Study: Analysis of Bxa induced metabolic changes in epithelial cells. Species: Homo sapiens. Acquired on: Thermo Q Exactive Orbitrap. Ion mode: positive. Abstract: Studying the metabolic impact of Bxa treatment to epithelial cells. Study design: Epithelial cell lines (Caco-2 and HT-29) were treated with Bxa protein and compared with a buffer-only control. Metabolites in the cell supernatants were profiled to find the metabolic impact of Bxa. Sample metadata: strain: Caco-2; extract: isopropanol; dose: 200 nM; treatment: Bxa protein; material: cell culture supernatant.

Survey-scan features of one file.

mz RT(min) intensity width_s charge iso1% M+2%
196.170 3.99 1.8e5 32 - - -
450.322 3.99 5.6e4 13 - - -
662.061 4.01 3.8e4 48 - - -
179.045 4.03 2.0e4 3 - - -
456.180 4.03 2.2e4 18 - - -
192.052 4.04 6.7e4 11 - - -
600.469 4.04 4.8e4 43 1 34 -
483.409 4.04 3.7e4 49 - - -
155.045 4.04 2.3e4 15 - - -
513.420 4.04 2.0e4 36 - - -
664.058 4.04 2.0e4 47 - - -
526.432 4.05 1.2e5 37 1 31 -
209.056 4.05 9.5e4 14 - - -
158.081 4.05 4.7e4 12 1 10 -
179.045 4.06 2.3e4 11 - - -
472.556 4.07 3.4e4 42 - - -
611.055 4.07 2.1e4 33 - - -
203.081 4.08 1.1e5 65 - - -
656.070 4.08 2.7e4 45 - - -
389.057 4.08 7.1e4 47 - - -
609.058 4.08 4.9e4 45 - - -
605.064 4.09 7.6e4 47 - - -
196.126 4.09 3.3e4 2 - - -
660.064 4.11 4.9e4 47 - - -
217.105 4.13 8.2e4 11 - - -
302.071 4.13 6.7e4 26 - - -
386.147 4.13 4.5e4 20 - - -
335.106 4.14 1.2e5 5 1 18 -
176.071 4.15 1.2e5 4 1 10 -
550.064 4.16 1.0e5 52 - - -
607.061 4.16 7.5e4 45 - - -
473.554 4.16 3.1e4 32 - - -
394.049 4.16 2.0e4 19 - - -
196.126 4.17 6.4e4 11 1 12 -
474.553 4.17 1.8e4 15 - - -
163.133 4.18 7.6e4 36 - - -
212.149 4.19 1.7e4 12 - - -
497.061 4.20 1.6e5 58 - - -
448.051 4.20 1.4e5 62 - - -
395.048 4.20 8.8e4 47 - - -
166.097 4.20 2.6e4 43 - - -
133.086 4.21 2.8e4 12 - - -
471.557 4.21 2.7e4 43 - - -
397.045 4.21 2.6e4 46 - - -
608.060 4.21 2.5e4 36 - - -
584.474 4.22 3.4e4 29 - - -
420.551 4.22 3.2e4 37 - - -
177.112 4.22 1.9e4 12 - - -
570.458 4.23 9.4e4 35 1 34 -
89.060 4.23 2.7e4 13 - - -
344.042 4.24 5.6e4 57 - - -
123.055 4.24 1.1e5 8 - - -
716.026 4.25 1.8e4 58 - - -
556.442 4.27 5.8e4 27 1 35 -
285.083 4.27 3.4e4 11 1 13 -
353.048 4.27 3.1e4 31 - - -
418.554 4.28 3.9e4 41 - - -
153.041 4.28 4.7e4 10 - - -
79.451 4.28 2.8e4 64 - - -
552.560 4.28 1.9e4 32 - - -
721.056 4.29 8.0e4 64 - - -
176.055 4.29 5.3e4 4 - - -
718.059 4.29 3.9e4 53 - - -
79.229 4.29 3.6e4 67 - - -
604.066 4.29 2.2e4 29 - - -
718.023 4.29 2.0e4 57 - - -
558.052 4.29 1.8e4 46 - - -
503.052 4.30 7.1e4 54 - - -
442.060 4.30 6.8e4 52 - - -
710.071 4.30 5.9e4 59 - - -
365.551 4.30 5.7e4 48 - - -
363.554 4.30 3.1e4 30 - - -
417.556 4.30 3.0e4 41 - - -
158.045 4.30 2.4e4 5 - - -
296.135 4.30 2.4e4 8 - - -
313.546 4.30 2.0e4 35 - - -
556.055 4.30 7.3e4 56 - - -
450.048 4.30 5.1e4 53 - - -
628.500 4.31 2.5e4 24 - - -
134.045 4.31 2.2e4 4 - - -
393.051 4.32 1.6e5 50 - - -
501.055 4.32 1.5e5 53 - - -
707.076 4.32 1.4e5 65 - - -
614.484 4.32 6.9e4 30 1 36 -
495.064 4.32 5.5e4 52 - - -
658.067 4.32 5.0e4 45 - - -
392.052 4.32 3.3e4 40 - - -
391.054 4.32 1.8e5 49 - - -
716.062 4.32 8.9e4 61 - - -
130.159 4.32 7.0e4 16 - - -
528.180 4.32 4.7e4 6 1 31 -
79.008 4.32 3.1e4 64 - - -
79.230 4.32 2.5e4 68 - - -
723.053 4.32 2.3e4 48 - - -
79.008 4.32 2.1e4 67 - - -
447.053 4.33 4.9e4 45 - - -
79.452 4.33 2.0e4 67 - - -
310.550 4.33 2.0e4 49 - - -
644.495 4.34 3.3e4 27 1 45 -
419.553 4.34 4.1e4 40 - - -
606.063 4.34 4.0e4 33 - - -
367.548 4.34 3.1e4 23 - - -
505.049 4.34 2.5e4 46 - - -
288.280 4.34 1.9e4 6 - - -
71.037 4.35 3.1e4 48 - - -
554.058 4.35 1.8e5 55 1 53 -
366.549 4.35 4.5e4 48 - - -
88.064 4.36 3.6e4 37 - - -
470.559 4.36 2.1e4 17 - - -
714.066 4.36 1.4e5 57 - - -
551.062 4.37 1.5e5 52 - - -
289.041 4.37 1.2e5 56 - - -
364.552 4.37 5.1e4 37 - - -
291.038 4.37 1.9e4 48 - - -
312.547 4.38 3.1e4 38 - - -
181.038 4.38 1.2e5 49 - - -
230.047 4.38 6.6e4 47 - - -
205.928 4.38 2.4e4 12 - - -
553.558 4.38 1.9e4 15 - - -
243.098 4.39 2.1e4 10 - - -
445.056 4.40 4.6e4 52 - - -
549.065 4.40 3.2e4 39 - - -
557.053 4.40 2.6e4 35 - - -
203.931 4.41 3.5e4 18 - - -
550.629 4.42 2.9e4 14 1 41 -
288.299 4.43 2.6e4 14 - - -
290.002 4.43 2.2e4 50 - - -
232.044 4.45 8.3e4 54 - - -
339.049 4.46 8.5e4 45 - - -
658.511 4.46 4.6e4 30 - - -
234.041 4.46 4.2e4 43 - - -
311.549 4.46 3.1e4 34 - - -
89.507 4.46 6.8e4 25 - - -
139.050 4.47 1.1e5 2 - - -
341.046 4.47 4.2e4 42 - - -
196.170 4.48 1.4e5 4 - - -
139.050 4.50 1.3e5 1 1 7 -
307.111 4.50 6.7e4 12 1 18 13
288.280 4.50 3.5e4 10 - - -
196.067 4.51 3.1e4 41 - - -
139.050 4.51 1.5e5 4 1 7 -
343.088 4.51 1.3e5 13 - - -
231.149 4.51 8.7e4 12 1 13 -
177.102 4.51 2.8e4 13 - - -
324.138 4.52 7.3e4 12 1 16 -
337.052 4.52 4.3e4 44 - - -
359.083 4.52 8.1e4 11 1 15 33
288.299 4.52 4.3e4 7 1 17 -
230.141 4.52 2.1e4 12 - - -
312.126 4.53 2.8e4 10 - - -
344.091 4.53 2.4e4 9 - - -
325.102 4.54 6.2e4 12 - - -
331.109 4.54 2.3e4 10 - - -
327.118 4.54 1.9e4 12 - - -
345.085 4.55 3.9e4 12 - - -
652.516 4.55 2.8e4 11 - - -
289.287 4.55 2.3e4 2 - - -
196.170 4.55 1.3e5 1 - - -
368.164 4.55 3.4e4 12 1 23 -
309.117 4.55 2.5e4 8 - - -
257.059 4.55 1.9e4 8 - - -
178.086 4.56 4.0e4 11 - - -
316.310 4.57 1.9e4 4 - - -
210.097 4.58 2.2e4 13 - - -
182.081 4.58 7.2e4 5 - - -
158.027 4.59 1.3e5 25 - - -
288.299 4.59 5.2e4 3 - - -
316.332 4.59 2.3e4 3 - - -
196.170 4.62 1.3e5 6 - - -
181.038 4.63 1.1e5 10 - - -
420.348 4.63 3.4e4 7 - - -
174.055 4.63 3.3e4 7 - - -
137.046 4.65 4.0e4 8 - - -
144.938 4.65 2.2e4 22 - - -
392.316 4.66 8.7e4 8 1 29 -
158.027 4.67 1.2e5 2 - - -
288.280 4.68 7.3e4 6 1 15 -
314.306 4.68 3.4e4 10 - - -
258.279 4.68 2.5e4 11 - - -
344.316 4.68 2.8e4 11 - - -
170.154 4.68 1.9e4 21 - - -
186.222 4.69 5.3e4 11 1 13 -
194.070 4.69 3.0e4 45 - - -
316.332 4.69 2.8e4 7 - - -
130.159 4.70 1.9e5 12 - - -
286.274 4.70 8.7e4 14 1 22 -
272.295 4.70 6.5e4 10 - - -
374.327 4.70 4.0e4 8 - - -
251.047 4.70 2.4e4 3 - - -
344.353 4.70 2.3e4 6 - - -
205.016 4.70 1.8e4 13 - - -
258.064 4.71 1.8e4 15 - - -
130.159 4.71 1.8e5 3 - - -
102.128 4.71 5.3e4 13 - - -
261.131 4.71 2.0e4 5 - - -
198.185 4.72 1.9e5 2 - - -
276.075 4.72 6.4e4 9 - - -
260.165 4.72 4.9e4 14 - - -
284.331 4.72 2.3e4 11 1 28 -
244.264 4.72 1.9e5 7 1 17 -
332.316 4.72 7.0e4 6 1 20 -
304.285 4.72 3.0e4 6 - - -
72.072 4.72 2.5e4 10 - - -
72.073 4.72 2.0e4 10 - - -
225.160 4.73 3.7e4 12 - - -
280.191 4.74 2.9e4 8 1 23 -
302.269 4.74 2.2e4 9 - - -
360.348 4.74 2.7e4 10 - - -
180.087 4.75 1.9e5 1 - - -
145.049 4.75 6.6e4 2 - - -
122.096 4.75 4.7e4 13 1 9 -
126.022 4.75 4.2e4 2 - - -
517.331 4.76 1.2e5 3 1 27 4
500.305 4.76 8.2e4 3 1 28 -
464.283 4.76 6.2e4 3 1 28 -
130.050 4.76 4.0e4 35 - - -
482.294 4.76 4.0e4 3 1 30 -
378.161 4.76 5.8e4 8 1 15 -
354.945 4.76 2.7e4 5 - - -
89.507 4.77 8.8e4 1 - - -
306.991 4.77 5.3e4 5 - - -
356.942 4.77 2.6e4 5 - - -
446.028 4.77 2.3e4 4 - - -
342.968 4.77 1.9e4 5 - - -
102.128 4.78 7.3e4 5 1 7 -
746.563 4.78 3.2e4 13 1 44 -
256.176 4.78 6.0e4 9 1 15 -
74.096 4.78 5.2e4 15 - - -
688.521 4.78 2.6e4 24 1 43 -
233.063 4.78 1.8e4 5 - - -
203.081 4.79 1.1e5 11 - - -
145.050 4.79 8.6e4 2 - - -
410.051 4.79 5.5e4 15 - - -
290.124 4.79 4.9e4 6 1 16 -
211.108 4.79 4.9e4 6 1 11 -
702.537 4.79 3.1e4 25 1 39 -
229.988 4.79 2.8e4 15 - - -
89.507 4.80 5.8e4 6 - - -
516.173 4.80 7.6e4 7 1 16 -
732.547 4.80 3.5e4 7 1 43 14
145.050 4.81 9.7e4 1 - - -
283.104 4.82 5.4e4 7 - - -
151.061 4.83 1.0e5 7 - - -
214.096 4.83 1.8e4 2 - - -
203.081 4.85 1.2e5 6 - - -
199.101 4.85 7.4e4 2 1 21 -
163.060 4.85 3.6e4 13 - - -
162.076 4.86 5.2e4 13 1 6 -
97.028 4.86 4.8e4 11 - - -
181.090 4.86 2.5e4 12 - - -
440.149 4.87 5.6e4 18 1 21 -
325.113 4.87 1.8e4 11 - - -
354.080 4.87 6.8e4 3 1 22 -
214.083 4.87 2.1e4 7 - - -
145.050 4.88 1.0e5 3 1 6 -
127.039 4.88 6.4e4 9 1 7 -
204.087 4.88 3.8e4 13 1 15 -
138.043 4.88 2.2e4 6 - - -
144.066 4.90 1.6e5 11 1 6 -
118.065 4.90 9.8e4 54 - - -
85.028 4.90 7.1e4 12 - - -
271.093 4.91 3.2e4 8 1 16 -
200.044 4.91 1.8e4 8 - - -
275.993 4.91 5.4e4 15 - - -
215.089 4.92 1.9e4 45 - - -
203.081 4.92 1.1e5 2 - - -
533.326 4.92 6.1e4 3 1 30 -
212.074 4.92 4.2e4 54 - - -
141.000 4.93 7.3e4 54 - - -
89.507 4.94 8.6e4 21 - - -
98.512 4.94 2.7e4 17 - - -
154.990 4.94 2.3e4 14 - - -
321.999 4.94 1.9e4 14 - - -
203.931 4.95 2.0e4 12 - - -
280.996 4.95 1.8e4 10 - - -
141.959 4.95 1.1e5 3 - - -
351.101 4.95 5.5e4 4 1 17 -
243.134 4.96 4.7e4 6 - - -
790.589 4.96 3.1e4 9 1 43 -
663.454 4.96 2.6e4 39 1 50 -
548.504 4.97 3.8e4 27 1 49 -
269.088 4.98 3.9e4 8 1 15 -
627.535 4.99 2.9e4 3 1 52 -
291.070 4.99 1.8e4 4 - - -
214.096 5.00 1.7e4 14 - - -
320.134 5.01 5.4e4 8 - - -
776.573 5.01 3.1e4 7 - - -
391.285 5.03 3.0e4 63 - - -
319.150 5.03 2.3e4 8 - - -
214.083 5.03 1.9e4 13 - - -
184.060 5.03 1.9e4 26 - - -
571.461 5.04 1.9e4 29 - - -
353.117 5.05 4.0e4 14 1 19 -
383.108 5.05 3.5e4 9 1 21 -
473.313 5.06 3.4e4 4 1 24 -
363.101 5.06 2.1e4 9 1 32 -
460.276 5.07 1.7e4 15 - - -
223.081 5.07 2.1e4 12 - - -
269.108 5.07 1.8e4 6 - - -
466.176 5.09 7.9e4 3 1 20 -
391.102 5.09 3.4e4 18 - - -
449.149 5.09 2.5e4 3 - - -
268.104 5.09 1.7e5 6 - - -
382.115 5.09 1.7e5 9 - - -
136.062 5.09 5.6e4 5 - - -
275.075 5.09 1.9e4 5 - - -
425.138 5.10 9.1e4 9 - - -
383.116 5.10 9.0e4 25 - - -
405.090 5.10 1.8e4 7 - - -
320.097 5.11 4.4e4 6 1 14 -
260.074 5.11 3.0e4 8 - - -
214.097 5.11 1.8e4 3 - - -
209.102 5.11 2.6e4 11 - - -
307.027 5.12 3.0e4 18 - - -
147.076 5.12 2.2e4 30 - - -
394.353 5.12 2.0e4 43 - - -
228.069 5.14 2.1e4 77 - - -
426.142 5.14 1.9e4 9 - - -
483.377 5.15 5.6e4 3 2 53 -
680.481 5.15 2.0e4 39 - - -
123.080 5.15 2.0e4 43 - - -
166.072 5.17 1.0e5 6 - - -
537.152 5.17 1.8e4 11 - - -
198.076 5.18 1.9e4 26 - - -
400.254 5.18 1.9e4 35 - - -
226.180 5.19 3.6e4 35 - - -
280.150 5.19 2.0e4 8 - - -
257.075 5.19 1.8e5 8 1 9 -
305.157 5.19 4.0e4 5 1 13 -
328.233 5.19 2.6e4 7 - - -
182.985 5.20 1.3e5 29 - - -
172.956 5.20 1.2e5 25 - - -
159.969 5.20 5.8e4 27 - - -
131.930 5.20 4.4e4 24 - - -
174.953 5.20 3.8e4 23 - - -
419.317 5.20 2.1e4 8 - - -
214.085 5.20 1.9e4 3 - - -
139.963 5.20 1.8e4 25 - - -
195.088 5.20 1.7e4 30 - - -
113.964 5.21 8.2e4 24 - - -
213.960 5.21 2.2e4 8 - - -
458.322 5.21 2.6e4 4 2 61 -
244.191 5.22 4.0e4 30 - - -
260.113 5.22 2.5e4 6 - - -
577.539 5.22 2.4e4 19 - - -
469.361 5.22 2.2e4 4 2 63 -
214.096 5.23 1.9e4 6 - - -
160.062 5.23 2.0e4 5 - - -
368.095 5.24 5.5e4 3 1 21 -
233.063 5.25 7.4e4 9 - - -
576.535 5.25 5.9e4 20 - - -
452.395 5.25 2.0e4 47 - - -
384.115 5.26 5.7e4 9 - - -
271.093 5.27 3.4e4 6 - - -
273.254 5.27 2.9e4 32 - - -
466.317 5.28 3.6e4 5 1 31 -
399.251 5.29 8.2e4 55 - - -
438.379 5.29 5.2e4 53 - - -
708.512 5.29 3.5e4 31 1 51 -
265.004 5.29 2.7e4 47 - - -
125.071 5.29 2.4e4 33 - - -
455.346 5.29 3.3e4 4 2 62 -
166.097 5.29 2.1e4 43 - - -
257.113 5.30 1.4e5 5 1 14 -
338.212 5.30 5.9e4 3 1 22 -
374.171 5.30 5.8e4 26 - - -
223.988 5.30 4.7e4 57 - - -
200.972 5.30 2.5e4 37 - - -
212.103 5.30 2.0e4 6 - - -
100.076 5.30 5.5e4 33 - - -
448.840 5.30 2.6e4 7 - - -
402.243 5.30 1.8e4 3 1 34 -
228.196 5.31 1.6e5 41 1 14 -
163.133 5.31 1.1e5 88 - - -
505.390 5.31 7.4e4 4 2 59 -
128.071 5.31 5.3e4 9 - - -
145.097 5.31 4.0e4 4 - - -
331.109 5.31 2.8e4 49 - - -
318.191 5.31 2.0e4 33 - - -
165.113 5.31 4.6e4 43 - - -
448.338 5.32 5.8e4 7 - - -
578.660 5.32 2.6e4 5 1 46 -
144.102 5.32 2.0e4 63 - - -
281.096 5.33 4.8e4 7 - - -
227.175 5.33 4.2e4 5 - - -
166.072 5.34 4.2e4 8 - - -
107.070 5.34 2.0e4 57 - - -
158.118 5.34 3.4e4 67 - - -
80.948 5.35 2.4e4 16 - - -
320.097 5.35 3.5e4 4 - - -
298.115 5.36 5.3e4 5 1 12 -
210.058 5.37 2.0e4 54 - - -
522.598 5.37 1.1e5 5 1 43 -
441.330 5.37 6.5e4 4 2 41 -
491.375 5.37 3.2e4 3 - - -
491.876 5.39 2.0e4 3 - - -
480.335 5.39 3.5e4 4 2 58 -
139.050 5.41 1.9e4 19 - - -
515.170 5.41 7.5e4 7 1 28 -
245.074 5.41 3.0e4 8 - - -
